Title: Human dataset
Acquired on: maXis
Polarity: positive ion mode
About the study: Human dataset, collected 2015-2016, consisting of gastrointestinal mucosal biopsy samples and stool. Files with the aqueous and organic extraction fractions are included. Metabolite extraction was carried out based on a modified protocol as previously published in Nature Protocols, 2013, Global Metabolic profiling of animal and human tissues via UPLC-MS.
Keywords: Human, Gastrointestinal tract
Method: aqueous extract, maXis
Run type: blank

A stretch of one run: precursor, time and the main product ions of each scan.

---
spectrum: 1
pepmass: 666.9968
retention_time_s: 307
mass_to_charge: [413.9829, 415.9767, 469.7604, 475.9799, 477.9773, 539.9990, 622.0248, 623.0259, 624.0288]
abundance: [31, 38, 41, 31, 36, 140, 999, 200, 42]

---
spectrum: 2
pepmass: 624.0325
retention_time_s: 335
mass_to_charge: [477.9879, 540.0052, 558.0136, 622.0287]
abundance: [52, 109, 39, 999]

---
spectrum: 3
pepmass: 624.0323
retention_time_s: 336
mass_to_charge: [393.9684, 475.9923, 477.9879, 540.0046, 558.0147, 622.0290]
abundance: [33, 34, 52, 133, 37, 999]

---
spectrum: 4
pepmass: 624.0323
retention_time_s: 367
mass_to_charge: [393.9701, 455.9860, 475.9918, 477.9880, 540.0052, 558.0148, 622.0291]
abundance: [32, 37, 32, 51, 131, 40, 999]

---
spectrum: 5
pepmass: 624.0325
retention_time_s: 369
mass_to_charge: [393.9693, 477.9876, 540.0047, 558.0142, 622.0287]
abundance: [34, 56, 136, 43, 999]

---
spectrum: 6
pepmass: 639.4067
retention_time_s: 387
mass_to_charge: [116.9741, 137.9181, 144.1832, 157.1410, 182.0719, 189.0960, 204.9947, 231.0404, 288.1372, 293.2139, 312.0017, 327.2534, 336.1228, 347.1706, 359.2443, 385.9804, 404.7573, 454.9492, 459.3268, 468.6524, 507.8769, 572.1294, 599.4593, 600.9153, 614.0897, 624.2144, 636.5817, 639.4072]
abundance: [73, 69, 68, 68, 69, 71, 82, 83, 81, 75, 86, 86, 74, 73, 71, 68, 70, 82, 69, 73, 82, 70, 94, 69, 69, 69, 75, 999]

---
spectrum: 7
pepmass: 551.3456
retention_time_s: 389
mass_to_charge: [111.0409, 117.0887, 142.0056, 154.0099, 172.9832, 211.9399, 214.1129, 232.9810, 265.2411, 273.1595, 277.2044, 297.1818, 299.0454, 301.1321, 305.9076, 315.8645, 323.2447, 323.2706, 331.7411, 347.7994, 348.1406, 364.2259, 381.1478, 410.6719, 411.9821, 419.7523, 462.1194, 551.3445]
abundance: [86, 102, 152, 92, 83, 71, 78, 77, 72, 79, 78, 72, 97, 138, 100, 166, 77, 74, 74, 128, 89, 113, 89, 74, 71, 71, 74, 999]

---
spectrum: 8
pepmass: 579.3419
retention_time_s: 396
mass_to_charge: [138.9830, 165.0045, 172.1140, 174.0309, 184.1004, 195.1220, 266.1683, 269.1634, 277.8915, 301.1396, 303.1470, 327.8612, 329.8185, 344.2246, 362.9379, 374.2260, 386.2414, 418.3132, 424.2331, 430.1080, 431.7792, 457.8230, 474.7686, 546.3782, 576.4019, 576.8760, 577.4062, 579.3415]
abundance: [58, 50, 61, 61, 54, 51, 48, 50, 51, 190, 64, 84, 53, 54, 49, 48, 48, 51, 54, 48, 53, 62, 50, 54, 54, 71, 50, 999]

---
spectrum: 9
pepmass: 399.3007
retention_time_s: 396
mass_to_charge: [115.9619, 117.9565, 119.9527, 149.9863, 159.9660, 170.0160, 172.9957, 187.0203, 188.1273, 189.0175, 195.0301, 202.0149, 231.9026, 270.9147, 274.9296, 275.9663, 281.1483, 288.9391, 289.9384, 309.9491, 311.9379, 324.9164, 328.9887, 353.9539, 356.1985, 371.9574, 373.9530, 399.2995]
abundance: [561, 321, 278, 215, 132, 136, 181, 235, 138, 227, 132, 150, 162, 164, 215, 146, 134, 152, 252, 211, 191, 170, 154, 219, 144, 181, 309, 999]

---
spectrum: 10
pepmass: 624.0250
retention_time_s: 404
mass_to_charge: [393.9639, 475.9860, 477.9850, 539.9985, 558.0097, 622.0216, 624.0264]
abundance: [43, 32, 45, 132, 47, 999, 35]

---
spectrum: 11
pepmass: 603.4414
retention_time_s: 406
mass_to_charge: [145.1254, 164.9860, 169.1768, 178.9994, 180.9784, 181.9830, 182.9962, 189.0798, 190.9980, 194.9959, 197.0108, 198.0128, 198.9955, 210.9892, 213.0080, 214.9863, 229.0061, 249.0780, 267.0867, 281.1084, 282.1094, 283.0833, 294.2151, 352.1965, 368.2561, 588.2847, 601.4841, 603.4433]
abundance: [47, 146, 49, 288, 137, 46, 50, 47, 49, 173, 117, 59, 60, 155, 63, 55, 124, 51, 66, 56, 49, 83, 47, 47, 47, 52, 156, 999]

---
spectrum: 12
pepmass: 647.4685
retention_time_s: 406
mass_to_charge: [124.0812, 133.0877, 136.0779, 139.0364, 145.0894, 151.0867, 159.0908, 195.1159, 199.0927, 221.1450, 228.1702, 230.1411, 255.1104, 259.2257, 279.7007, 285.1558, 320.1833, 334.3253, 342.2071, 443.3314, 447.2575, 464.3167, 551.3915, 556.2379, 621.2438, 644.7735, 645.4623, 647.4722]
abundance: [129, 228, 138, 120, 122, 111, 117, 117, 115, 111, 120, 135, 113, 111, 124, 129, 120, 131, 142, 118, 183, 117, 129, 126, 126, 122, 135, 999]

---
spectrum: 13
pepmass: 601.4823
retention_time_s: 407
mass_to_charge: [132.1002, 163.0536, 164.9846, 175.0621, 179.0009, 179.9961, 180.9781, 181.0030, 194.9945, 195.0294, 195.9932, 196.9736, 197.0084, 198.9881, 210.9894, 213.0002, 229.0015, 232.9934, 249.0759, 267.0887, 269.1108, 281.1050, 283.0867, 323.2487, 435.2860, 485.9832, 580.4363, 601.4855]
abundance: [135, 138, 334, 149, 999, 170, 391, 177, 549, 155, 160, 205, 299, 210, 406, 304, 706, 223, 315, 155, 149, 245, 162, 138, 149, 160, 149, 374]

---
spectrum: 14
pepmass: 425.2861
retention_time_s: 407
mass_to_charge: [98.9746, 117.9780, 121.0638, 155.0200, 170.1525, 171.0353, 174.9857, 183.0439, 184.9896, 187.0158, 191.0159, 197.0471, 207.0630, 213.0320, 220.2290, 235.0730, 238.1280, 259.1002, 275.1179, 310.8241, 325.1658, 354.2130, 363.2940, 365.1908, 366.2628, 382.2593, 400.1827, 425.2840]
abundance: [106, 102, 102, 124, 97, 96, 170, 97, 124, 114, 106, 126, 104, 99, 104, 109, 116, 109, 102, 106, 99, 101, 102, 106, 97, 107, 101, 999]

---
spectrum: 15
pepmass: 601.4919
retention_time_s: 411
mass_to_charge: [164.9847, 168.0589, 179.0015, 180.0016, 180.9817, 183.0011, 183.0988, 194.9983, 196.9803, 197.0155, 198.0129, 198.9933, 210.9943, 213.0095, 214.0085, 214.9887, 229.0045, 230.0017, 249.8706, 263.0991, 267.0939, 281.1100, 283.0927, 294.9081, 341.3048, 433.2805, 599.7650, 601.4879]
abundance: [165, 115, 999, 218, 302, 172, 188, 486, 173, 281, 138, 317, 210, 214, 148, 195, 283, 116, 137, 119, 157, 238, 118, 199, 152, 126, 221, 781]

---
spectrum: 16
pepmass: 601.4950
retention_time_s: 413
mass_to_charge: [133.0904, 146.0970, 164.9894, 166.0940, 175.1341, 179.0031, 180.0045, 180.9830, 191.1286, 194.9994, 196.9799, 197.0144, 210.9946, 213.0095, 229.0013, 247.0135, 249.0846, 263.0990, 265.0806, 267.0983, 268.0998, 283.0824, 284.0901, 303.1841, 502.2622, 599.3052, 599.4280, 601.4931]
abundance: [222, 171, 401, 167, 177, 999, 391, 551, 230, 785, 374, 441, 281, 350, 395, 187, 299, 195, 205, 193, 216, 254, 248, 199, 167, 179, 256, 767]

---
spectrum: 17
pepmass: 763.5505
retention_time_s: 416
mass_to_charge: [101.0751, 102.0705, 124.0857, 133.0872, 147.1128, 157.1291, 158.0899, 164.0968, 166.0967, 199.0937, 199.1552, 208.1414, 215.2026, 225.1637, 233.1810, 238.1570, 249.3003, 263.2046, 264.2020, 296.1816, 301.8635, 315.2500, 407.2967, 605.0664, 617.7128, 760.1924, 760.5363, 763.5472]
abundance: [124, 108, 108, 213, 106, 111, 129, 108, 239, 213, 115, 108, 115, 113, 139, 118, 111, 123, 123, 116, 108, 106, 110, 113, 108, 164, 124, 999]

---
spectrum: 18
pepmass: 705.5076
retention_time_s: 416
mass_to_charge: [111.0739, 113.0646, 133.0847, 141.1653, 147.1152, 199.2072, 213.1207, 271.2271, 284.8208, 305.1638, 336.3007, 337.7531, 495.2731, 511.3524, 541.3492, 545.8611, 551.3497, 551.4111, 597.3704, 607.4114, 628.7044, 654.4368, 702.4835, 702.7681, 703.1633, 703.4904, 703.5558, 705.5038]
abundance: [128, 123, 225, 173, 118, 172, 117, 148, 125, 118, 117, 127, 158, 125, 125, 123, 143, 158, 132, 232, 155, 130, 287, 125, 118, 148, 269, 999]

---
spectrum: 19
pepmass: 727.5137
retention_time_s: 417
mass_to_charge: [102.0691, 112.1293, 133.0850, 145.1245, 146.0887, 157.1677, 161.1247, 173.1262, 191.1291, 199.2098, 250.1886, 255.1639, 286.7184, 293.2303, 294.2086, 322.7027, 338.0537, 348.1346, 349.2407, 383.2890, 389.2802, 447.3018, 458.3400, 528.8312, 582.3851, 685.4413, 685.5092, 727.5157]
abundance: [119, 58, 174, 83, 57, 58, 57, 76, 76, 68, 91, 64, 66, 61, 103, 61, 61, 70, 61, 57, 104, 83, 62, 57, 75, 177, 65, 999]

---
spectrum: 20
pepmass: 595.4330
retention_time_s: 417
mass_to_charge: [155.0690, 166.0902, 177.1113, 185.1581, 190.0671, 191.0219, 205.1252, 205.1479, 245.1477, 257.1459, 272.2047, 317.1952, 327.2357, 342.3948, 359.2560, 373.2356, 411.7747, 430.2912, 500.3536, 503.3505, 592.9575, 595.4349]
abundance: [104, 128, 104, 128, 108, 103, 118, 144, 104, 106, 113, 109, 119, 124, 109, 121, 108, 106, 114, 106, 111, 999]

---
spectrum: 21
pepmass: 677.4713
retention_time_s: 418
mass_to_charge: [117.0904, 133.0909, 166.0902, 168.1048, 177.1151, 191.1456, 194.1141, 250.1856, 287.2067, 294.2109, 295.2085, 301.2260, 305.8667, 323.7284, 330.2379, 361.2745, 375.2121, 401.2345, 414.3118, 440.3986, 489.3213, 499.3315, 625.7572, 629.8064, 675.1179, 675.4951, 675.5486, 677.4708]
abundance: [95, 101, 87, 92, 161, 92, 81, 103, 92, 106, 90, 89, 81, 81, 88, 106, 82, 88, 81, 85, 82, 88, 83, 88, 94, 359, 127, 999]

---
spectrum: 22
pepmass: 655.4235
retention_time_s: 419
mass_to_charge: [102.0639, 115.0679, 118.0897, 135.0259, 139.1452, 143.0813, 149.0801, 161.1110, 165.0914, 177.1018, 206.9915, 213.1074, 221.1530, 228.1602, 257.1862, 263.2366, 264.1888, 293.7122, 303.1897, 304.1734, 345.2437, 526.3463, 565.8417, 569.5690, 604.3739, 642.7532, 653.4406, 655.4261]
abundance: [133, 162, 170, 139, 158, 139, 135, 135, 154, 135, 129, 140, 180, 152, 156, 139, 140, 139, 160, 135, 137, 183, 162, 150, 135, 133, 386, 999]

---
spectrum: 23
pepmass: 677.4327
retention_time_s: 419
mass_to_charge: [107.0648, 117.0893, 133.0798, 144.0721, 175.1245, 177.1044, 182.0641, 190.1116, 221.7594, 237.1280, 315.2163, 329.1800, 331.1766, 367.2303, 395.2968, 423.2340, 468.2754, 495.2442, 503.2994, 546.8354, 547.8538, 613.3625, 628.3664, 641.1869, 647.4434, 675.4488, 675.4816, 677.4369]
abundance: [205, 197, 304, 205, 386, 309, 194, 203, 222, 230, 257, 227, 233, 222, 208, 224, 214, 227, 260, 197, 216, 203, 200, 380, 214, 714, 208, 999]

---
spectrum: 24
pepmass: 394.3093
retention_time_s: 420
mass_to_charge: [105.0598, 109.0868, 111.0722, 116.9657, 123.0668, 134.0830, 135.0865, 139.9830, 140.9733, 150.0865, 155.0235, 158.9791, 170.9793, 174.9689, 181.0351, 184.9756, 188.9856, 210.9035, 225.7418, 228.0383, 260.7724, 281.1396, 323.2269, 351.2920, 379.6532, 392.2935, 392.3368, 394.3100]
abundance: [24, 30, 26, 27, 31, 316, 24, 27, 25, 28, 26, 34, 43, 42, 25, 35, 26, 28, 28, 24, 25, 24, 63, 28, 25, 26, 27, 999]

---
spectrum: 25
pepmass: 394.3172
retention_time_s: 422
mass_to_charge: [98.9652, 106.9198, 124.0766, 130.9921, 134.0858, 135.0891, 139.9879, 149.0100, 157.0076, 158.9639, 158.9813, 170.9816, 174.9765, 176.9684, 184.9730, 186.9592, 187.0135, 193.0084, 199.0164, 200.9813, 269.0514, 282.1856, 295.1702, 323.2365, 324.2470, 331.1561, 379.1569, 394.3170]
abundance: [28, 26, 24, 39, 204, 34, 24, 41, 24, 31, 28, 23, 52, 31, 37, 40, 24, 23, 26, 26, 24, 29, 27, 58, 27, 40, 35, 999]

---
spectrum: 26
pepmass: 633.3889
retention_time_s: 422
mass_to_charge: [133.0775, 141.1743, 158.9639, 160.0433, 173.0856, 199.2156, 213.0918, 226.0746, 228.1438, 234.9345, 241.1970, 309.2049, 315.8497, 333.9920, 346.4239, 417.2358, 455.9219, 461.2298, 473.2825, 474.2941, 589.3414, 596.3591, 609.3575, 621.3647, 630.0323, 630.3950, 631.3958, 633.3913]
abundance: [98, 120, 106, 111, 124, 97, 124, 101, 100, 104, 98, 107, 110, 113, 101, 140, 103, 174, 131, 98, 146, 163, 100, 124, 193, 198, 120, 999]

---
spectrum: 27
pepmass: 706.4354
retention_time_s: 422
mass_to_charge: [117.0801, 124.0711, 161.1012, 164.0793, 167.0538, 188.1570, 199.0801, 225.1073, 233.1601, 257.1690, 286.1932, 301.2025, 313.2339, 449.1901, 482.2709, 495.2264, 499.6096, 551.2758, 607.3422, 608.3388, 667.1506, 683.3869, 683.7289, 702.7431, 703.4781, 704.0627, 704.4806, 706.4366]
abundance: [140, 86, 96, 150, 85, 85, 114, 115, 96, 139, 85, 90, 99, 134, 94, 87, 116, 138, 86, 102, 108, 120, 96, 134, 88, 107, 87, 999]

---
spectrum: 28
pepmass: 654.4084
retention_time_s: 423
mass_to_charge: [94.0622, 102.0680, 129.0813, 141.1520, 151.0673, 177.0974, 183.0525, 187.1196, 188.9911, 205.0568, 208.9835, 221.1472, 241.0581, 258.1677, 279.1785, 313.0581, 329.1601, 361.1815, 367.1249, 413.2502, 627.3549, 629.7388, 634.0359, 639.0358, 650.8986, 652.5018, 652.7266, 654.4139]
abundance: [134, 132, 116, 271, 120, 218, 120, 135, 118, 134, 118, 144, 114, 116, 116, 114, 118, 130, 120, 125, 120, 125, 118, 137, 172, 146, 114, 999]

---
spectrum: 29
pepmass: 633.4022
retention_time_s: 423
mass_to_charge: [102.0621, 177.1035, 184.8735, 191.1172, 199.0859, 228.1614, 245.1138, 285.1477, 309.2149, 316.2062, 322.1830, 331.1933, 339.0896, 370.2384, 403.2426, 408.2274, 437.4270, 525.2800, 563.3459, 610.3748, 617.3484, 629.7173, 630.0424, 630.7208, 633.4032]
abundance: [63, 69, 76, 94, 62, 63, 54, 57, 55, 58, 57, 67, 57, 53, 53, 60, 74, 55, 64, 66, 53, 53, 60, 57, 999]

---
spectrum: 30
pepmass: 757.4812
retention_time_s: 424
mass_to_charge: [101.0945, 118.0823, 133.0807, 227.1656, 242.2158, 263.2054, 286.1993, 297.0475, 302.1877, 339.2104, 378.1168, 380.7225, 403.2067, 429.7574, 432.2458, 450.2788, 480.2883, 488.8073, 538.2886, 645.3207, 655.5202, 703.0928, 755.1541, 755.4266, 755.4933, 755.5502, 755.7924, 757.4839]
abundance: [101, 120, 101, 164, 97, 101, 95, 101, 117, 102, 98, 97, 142, 98, 124, 102, 99, 107, 111, 104, 104, 111, 117, 143, 332, 142, 159, 999]

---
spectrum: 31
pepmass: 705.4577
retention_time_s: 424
mass_to_charge: [133.0814, 141.1017, 153.0978, 177.1040, 229.1653, 244.1624, 250.1655, 252.1342, 287.1955, 293.1990, 299.0618, 323.7118, 389.2314, 551.2954, 558.4102, 634.4198, 635.4616, 663.0892, 663.4160, 684.0853, 699.1139, 702.7515, 702.8271, 703.0970, 703.4368, 703.4877, 703.5936, 705.4583]
abundance: [119, 70, 57, 95, 66, 59, 59, 56, 55, 55, 65, 57, 78, 82, 59, 87, 66, 57, 64, 85, 60, 212, 72, 139, 108, 56, 64, 999]

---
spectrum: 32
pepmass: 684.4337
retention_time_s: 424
mass_to_charge: [124.0792, 268.1267, 301.1727, 303.1699, 329.1851, 330.7188, 351.1160, 352.2454, 444.2422, 453.3123, 496.8117, 559.2980, 637.3772, 663.4220, 663.7470, 668.4026, 672.1388, 681.5402, 682.0941, 682.4302, 682.4442, 682.7542, 684.4391]
abundance: [87, 88, 78, 82, 84, 92, 76, 80, 76, 78, 79, 78, 100, 85, 78, 82, 88, 95, 125, 246, 251, 152, 999]

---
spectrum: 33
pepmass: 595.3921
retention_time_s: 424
mass_to_charge: [134.0818, 141.1575, 151.0804, 170.0819, 188.9962, 199.1889, 201.1745, 205.0811, 207.0042, 209.0184, 219.1428, 225.0972, 228.1373, 263.0926, 389.2468, 391.2153, 400.7520, 414.2455, 429.2672, 487.8146, 492.2235, 537.7630, 548.8175, 562.0750, 593.4940, 595.3978]
abundance: [79, 102, 92, 78, 98, 77, 90, 92, 75, 83, 77, 89, 93, 79, 80, 75, 88, 106, 73, 79, 73, 90, 111, 74, 94, 999]

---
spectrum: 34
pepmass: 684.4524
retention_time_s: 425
mass_to_charge: [101.0571, 133.0815, 152.9936, 175.1281, 199.1981, 205.1370, 230.2105, 243.1663, 249.1637, 279.2016, 280.2007, 325.8695, 359.2466, 373.2066, 401.2419, 477.2864, 542.3177, 567.3563, 612.0220, 639.7245, 652.9034, 663.4340, 666.7302, 682.3837, 682.4625, 684.4503]
abundance: [65, 76, 64, 64, 81, 63, 82, 60, 77, 60, 70, 60, 62, 108, 103, 55, 56, 57, 66, 59, 63, 64, 66, 83, 166, 999]

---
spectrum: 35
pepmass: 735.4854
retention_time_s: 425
mass_to_charge: [99.0807, 101.0571, 131.0756, 175.1238, 177.1073, 221.1274, 250.8609, 268.1629, 271.9160, 315.2395, 323.2339, 330.2078, 395.3069, 417.2879, 431.2450, 575.6630, 597.3000, 671.4090, 673.4315, 712.4447, 718.4154, 731.8089, 732.1307, 732.4663, 732.7896, 733.1318, 733.5034, 735.4873]
abundance: [79, 73, 89, 76, 105, 97, 73, 80, 88, 87, 73, 72, 85, 72, 116, 82, 74, 93, 90, 119, 83, 75, 174, 193, 98, 132, 142, 999]

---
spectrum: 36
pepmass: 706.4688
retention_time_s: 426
mass_to_charge: [102.0628, 103.0713, 117.0859, 124.0827, 177.1065, 179.1157, 188.0963, 192.1264, 216.9207, 221.1443, 279.2016, 284.8099, 285.2155, 287.1928, 310.6682, 381.7142, 551.3229, 626.9233, 635.3843, 649.4136, 654.4012, 663.4363, 703.4363, 703.5098, 703.5951, 703.7786, 704.4861, 706.4675]
abundance: [203, 119, 119, 94, 113, 96, 100, 100, 92, 93, 94, 110, 94, 94, 93, 94, 182, 97, 94, 100, 101, 140, 302, 140, 124, 100, 224, 999]

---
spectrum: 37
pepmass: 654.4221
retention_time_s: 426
mass_to_charge: [111.1171, 133.0848, 149.1165, 177.1085, 178.1141, 180.0720, 199.0865, 205.0747, 255.1545, 256.0030, 273.1663, 323.2054, 373.2258, 387.2219, 408.2540, 431.2425, 459.2886, 499.3354, 652.5264, 652.7654]
abundance: [313, 395, 300, 999, 368, 409, 386, 318, 359, 309, 304, 313, 300, 363, 341, 350, 322, 304, 631, 300]

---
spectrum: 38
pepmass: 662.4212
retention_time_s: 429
mass_to_charge: [127.9840, 142.0806, 144.0680, 154.0360, 161.0942, 177.0997, 185.1759, 190.1069, 192.1128, 249.0501, 265.8008, 294.1897, 310.3058, 345.1964, 380.2177, 447.2881, 469.3336, 513.2487, 543.2102, 608.3593, 622.0132, 659.0588, 659.0748, 659.0945, 659.4753, 660.4207, 660.7252, 662.4191]
abundance: [156, 146, 160, 152, 175, 196, 209, 150, 152, 184, 171, 146, 148, 154, 150, 154, 154, 188, 163, 163, 167, 256, 167, 218, 167, 150, 150, 999]

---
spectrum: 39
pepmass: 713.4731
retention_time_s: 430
mass_to_charge: [133.0817, 144.0672, 174.0649, 177.1066, 185.1834, 205.1365, 233.1682, 245.1507, 250.1745, 251.1816, 265.1889, 273.1774, 275.0877, 276.8477, 281.1673, 301.1911, 371.9435, 373.2519, 518.2999, 553.3615, 635.9025, 689.1120, 693.4341, 698.4472, 701.4343, 711.4205, 711.5120, 713.4744]
abundance: [169, 104, 105, 192, 110, 95, 150, 94, 94, 107, 114, 100, 94, 113, 108, 97, 102, 101, 121, 108, 105, 98, 101, 115, 97, 124, 146, 999]

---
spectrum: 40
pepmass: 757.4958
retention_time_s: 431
mass_to_charge: [117.0884, 133.0816, 137.1265, 146.1287, 151.0790, 166.0889, 177.1104, 191.1189, 234.1748, 254.1294, 294.2109, 301.7078, 316.2242, 337.1093, 429.9406, 444.8645, 455.3822, 490.1689, 502.0965, 528.6736, 699.9557, 736.8226, 754.8050, 754.8465, 755.4449, 755.4908, 755.8162, 757.4973]
abundance: [145, 134, 134, 126, 145, 120, 203, 128, 178, 138, 139, 126, 141, 157, 143, 128, 163, 122, 155, 132, 155, 167, 163, 130, 192, 353, 182, 999]

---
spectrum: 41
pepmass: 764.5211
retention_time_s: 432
mass_to_charge: [133.0863, 141.1207, 158.9603, 172.8445, 173.1163, 175.1323, 210.1119, 213.1251, 221.1418, 231.7994, 279.2086, 279.7070, 325.2214, 328.7439, 383.2827, 383.9758, 400.2505, 417.2334, 505.3179, 536.3025, 541.5631, 556.3499, 569.7831, 588.9014, 645.2020, 728.5118, 762.5292, 764.5307]
abundance: [242, 96, 151, 99, 123, 91, 104, 120, 93, 109, 99, 97, 99, 120, 94, 110, 93, 96, 91, 106, 99, 94, 117, 96, 116, 99, 129, 999]

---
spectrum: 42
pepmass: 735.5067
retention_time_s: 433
mass_to_charge: [87.9784, 133.0861, 144.0769, 168.0591, 189.0742, 207.7934, 209.1172, 250.1783, 257.1590, 289.1708, 295.2121, 313.1968, 374.2229, 397.0879, 425.2502, 438.2855, 439.0848, 453.2718, 466.3017, 503.3405, 511.7731, 512.7538, 629.9291, 641.3896, 692.1401, 716.1871, 733.5117, 735.5031]
abundance: [157, 143, 153, 155, 131, 151, 145, 147, 151, 151, 157, 177, 215, 133, 133, 159, 131, 137, 153, 135, 131, 147, 173, 153, 133, 145, 316, 999]

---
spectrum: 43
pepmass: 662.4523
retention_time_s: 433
mass_to_charge: [109.0677, 141.1644, 148.0397, 161.0473, 174.0750, 191.0171, 199.2034, 233.0632, 233.1786, 240.9182, 249.0654, 263.1975, 293.2107, 298.2733, 355.2844, 397.2939, 422.0875, 428.4124, 447.3036, 537.1408, 561.3735, 586.5114, 622.0299, 641.4159, 659.4557, 659.7708, 660.4864, 662.4619]
abundance: [98, 94, 101, 101, 91, 107, 98, 91, 93, 100, 113, 95, 97, 90, 100, 93, 98, 90, 90, 101, 91, 94, 137, 97, 115, 147, 105, 999]

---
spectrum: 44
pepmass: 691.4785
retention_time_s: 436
mass_to_charge: [124.0789, 134.0909, 146.1015, 156.8148, 158.9603, 167.0579, 175.1361, 187.1140, 199.0935, 215.1993, 235.1282, 257.1876, 283.2527, 293.1902, 323.2278, 343.2374, 347.2151, 367.8973, 376.2405, 392.0771, 395.4298, 397.7614, 453.3735, 465.9368, 510.6807, 621.4415, 644.0909, 691.4791]
abundance: [79, 90, 75, 91, 81, 78, 81, 75, 128, 75, 91, 99, 78, 82, 82, 98, 80, 84, 78, 85, 82, 82, 100, 91, 85, 82, 93, 999]

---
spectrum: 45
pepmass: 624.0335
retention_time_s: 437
mass_to_charge: [393.9693, 415.9717, 455.9869, 475.9937, 477.9879, 540.0038, 558.0151, 622.0287]
abundance: [35, 35, 38, 39, 56, 165, 60, 999]

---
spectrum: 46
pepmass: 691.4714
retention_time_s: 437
mass_to_charge: [101.0776, 102.0673, 131.0697, 133.0809, 144.0815, 151.0840, 157.0986, 161.1203, 164.0885, 166.1292, 171.1733, 184.8936, 199.2015, 205.1378, 207.7846, 214.1420, 244.9332, 294.2041, 309.2165, 325.8811, 423.1905, 439.0345, 537.5781, 631.4362, 644.7477, 679.9719, 689.4488, 691.4777]
abundance: [168, 150, 182, 150, 296, 180, 148, 157, 150, 166, 144, 148, 144, 155, 150, 146, 159, 148, 148, 146, 146, 162, 153, 150, 146, 171, 175, 999]

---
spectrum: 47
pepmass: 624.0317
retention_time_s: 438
mass_to_charge: [393.9696, 477.9873, 540.0049, 558.0161, 622.0287, 624.0334]
abundance: [39, 53, 134, 44, 999, 32]

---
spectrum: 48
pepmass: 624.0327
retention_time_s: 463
mass_to_charge: [393.9697, 475.9908, 477.9881, 540.0039, 558.0143, 622.0292, 624.0337]
abundance: [43, 35, 55, 129, 43, 999, 30]

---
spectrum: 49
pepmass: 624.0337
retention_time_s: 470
mass_to_charge: [393.9699, 455.9849, 475.9925, 477.9883, 540.0050, 558.0156, 622.0290]
abundance: [36, 31, 34, 47, 125, 55, 999]

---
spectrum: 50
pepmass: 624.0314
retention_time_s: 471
mass_to_charge: [455.9865, 475.9922, 477.9875, 540.0045, 558.0167, 622.0289]
abundance: [31, 31, 56, 132, 44, 999]

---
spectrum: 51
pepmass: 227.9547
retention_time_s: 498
mass_to_charge: [73.9952, 96.9595, 97.9700, 100.9306, 105.9362, 113.9644, 115.9378, 116.9785, 117.9348, 117.9973, 118.9431, 118.9688, 126.9680, 135.9457, 141.9596, 144.9190, 145.9279, 148.0877, 159.9665, 163.9397, 164.9391, 167.0140, 167.9169, 174.9035, 177.8848, 179.8748, 186.9295, 208.8774]
abundance: [111, 294, 161, 333, 244, 209, 157, 120, 228, 133, 401, 126, 111, 248, 279, 178, 999, 257, 111, 520, 142, 118, 287, 118, 113, 113, 196, 109]
